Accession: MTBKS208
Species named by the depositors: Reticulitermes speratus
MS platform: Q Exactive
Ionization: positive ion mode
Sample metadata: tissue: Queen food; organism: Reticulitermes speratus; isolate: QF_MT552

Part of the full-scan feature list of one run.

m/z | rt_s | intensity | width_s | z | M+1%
401.2619 | 2131 | 6.4e4 | 31 | - | -
659.2722 | 2131 | 6.4e4 | 24 | - | -
544.4194 | 2131 | 6.3e4 | 21 | - | -
708.5118 | 2131 | 6.1e4 | 7 | - | -
490.2652 | 2131 | 5.0e4 | 60 | - | -
348.1657 | 2131 | 5.0e4 | 217 | - | -
478.2651 | 2131 | 4.8e4 | 22 | - | -
235.1370 | 2131 | 4.3e4 | 39 | - | -
271.1902 | 2131 | 4.2e4 | 33 | - | -
828.5084 | 2133 | 1.0e5 | 9 | - | -
311.2576 | 2133 | 7.9e4 | 11 | - | -
522.2913 | 2133 | 4.5e4 | 34 | - | -
251.0469 | 2135 | 9.5e4 | 16 | - | -
420.2592 | 2135 | 7.7e4 | 82 | - | -
603.4393 | 2135 | 7.4e4 | 27 | - | -
587.4652 | 2135 | 7.3e4 | 29 | - | -
788.5179 | 2135 | 6.9e4 | 13 | - | -
450.2701 | 2135 | 6.3e4 | 21 | - | -
362.1807 | 2135 | 4.6e4 | 157 | - | -
418.2070 | 2135 | 4.3e4 | 77 | - | -
430.2436 | 2135 | 4.3e4 | 76 | - | -
494.2968 | 2135 | 4.2e4 | 162 | - | -
706.5384 | 2137 | 1.3e5 | 10 | 1 | 33
618.5663 | 2137 | 8.3e4 | 9 | - | -
402.2127 | 2137 | 4.6e4 | 36 | - | -
474.2700 | 2137 | 4.3e4 | 54 | - | -
769.5565 | 2141 | 8.1e4 | 12 | - | -
540.5359 | 2141 | 5.0e4 | 14 | - | -
552.5352 | 2143 | 1.0e5 | 12 | - | -
304.1849 | 2143 | 6.5e4 | 14 | - | -
490.3177 | 2143 | 4.3e4 | 30 | - | -
608.5252 | 2147 | 1.4e5 | 17 | - | -
757.6221 | 2147 | 1.2e5 | 15 | 1 | 58
687.5819 | 2147 | 6.7e4 | 12 | - | -
458.1619 | 2147 | 4.9e4 | 48 | - | -
796.5834 | 2147 | 4.4e4 | 12 | - | -
304.3059 | 2151 | 1.5e5 | 29 | - | -
603.5358 | 2151 | 7.0e4 | 7 | - | -
304.2020 | 2151 | 6.7e4 | 52 | - | -
416.3736 | 2151 | 4.7e4 | 187 | - | -
299.1853 | 2151 | 4.5e4 | 21 | - | -
782.5103 | 2153 | 2.2e5 | 11 | 1 | 34
304.2925 | 2153 | 7.2e4 | 19 | - | -
532.4407 | 2153 | 6.7e4 | 11 | - | -
754.5363 | 2153 | 6.5e4 | 13 | - | -
788.5183 | 2153 | 5.4e4 | 11 | - | -
304.2870 | 2153 | 5.3e4 | 11 | - | -
287.2377 | 2154 | 7.3e4 | 17 | - | -
520.3333 | 2154 | 6.3e4 | 15 | - | -
770.5699 | 2156 | 1.8e5 | 12 | 1 | 52
304.1941 | 2156 | 1.5e5 | 56 | - | -
287.2049 | 2156 | 1.0e5 | 125 | - | -
800.6168 | 2158 | 2.6e5 | 13 | - | -
686.5567 | 2160 | 9.0e4 | 13 | - | -
299.2581 | 2160 | 6.1e4 | 20 | - | -
582.5455 | 2160 | 5.4e4 | 11 | - | -
602.4149 | 2162 | 1.0e5 | 9 | - | -
591.4386 | 2162 | 7.2e4 | 9 | - | -
575.4649 | 2164 | 1.4e5 | 11 | 1 | 27
558.4343 | 2164 | 6.6e4 | 22 | 1 | 42
355.2844 | 2164 | 4.1e4 | 32 | - | -
535.4726 | 2166 | 4.9e4 | 32 | - | -
812.6166 | 2167 | 9.3e4 | 11 | - | -
546.5247 | 2169 | 1.4e5 | 9 | 1 | 41
563.4652 | 2169 | 5.6e4 | 11 | - | -
357.2361 | 2169 | 4.8e4 | 26 | - | -
366.2123 | 2169 | 4.2e4 | 110 | - | -
558.5095 | 2171 | 2.4e5 | 15 | 1 | 35
1147.3283 | 2171 | 1.2e5 | 7 | 1 | 66
502.4834 | 2171 | 9.3e4 | 11 | - | -
930.7187 | 2171 | 7.5e4 | 9 | - | -
304.1884 | 2173 | 1.5e5 | 15 | - | -
304.3112 | 2173 | 1.1e5 | 13 | - | -
423.7766 | 2173 | 5.0e4 | 29 | - | -
801.6210 | 2175 | 1.1e5 | 12 | - | -
251.1432 | 2175 | 6.6e4 | 64 | - | -
759.6378 | 2175 | 5.2e4 | 10 | - | -
754.5353 | 2177 | 7.5e4 | 10 | - | -
392.9938 | 2179 | 9.8e4 | 27 | - | -
359.9469 | 2179 | 6.9e4 | 21 | - | -
420.9891 | 2179 | 5.2e4 | 23 | - | -
350.9467 | 2179 | 4.2e4 | 21 | - | -
377.0185 | 2179 | 4.2e4 | 23 | - | -
702.5433 | 2181 | 1.1e5 | 15 | 1 | 57
422.1029 | 2181 | 4.7e4 | 18 | - | -
360.9909 | 2181 | 4.1e4 | 25 | - | -
608.5253 | 2183 | 2.0e5 | 13 | 1 | 49
304.3125 | 2183 | 1.1e5 | 12 | - | -
665.5329 | 2183 | 9.8e4 | 10 | - | -
490.8173 | 2183 | 7.1e4 | 25 | - | -
569.8711 | 2183 | 6.1e4 | 21 | - | -
596.5254 | 2185 | 2.1e5 | 32 | 1 | 44
304.2819 | 2185 | 4.4e4 | 24 | - | -
530.8704 | 2188 | 1.8e5 | 16 | - | -
378.9779 | 2188 | 1.8e5 | 25 | - | -
587.9168 | 2188 | 9.3e4 | 21 | - | -
567.9107 | 2188 | 8.7e4 | 21 | - | -
581.8304 | 2188 | 8.0e4 | 17 | - | -
373.9629 | 2188 | 8.0e4 | 57 | - | -
548.8802 | 2188 | 6.7e4 | 14 | - | -
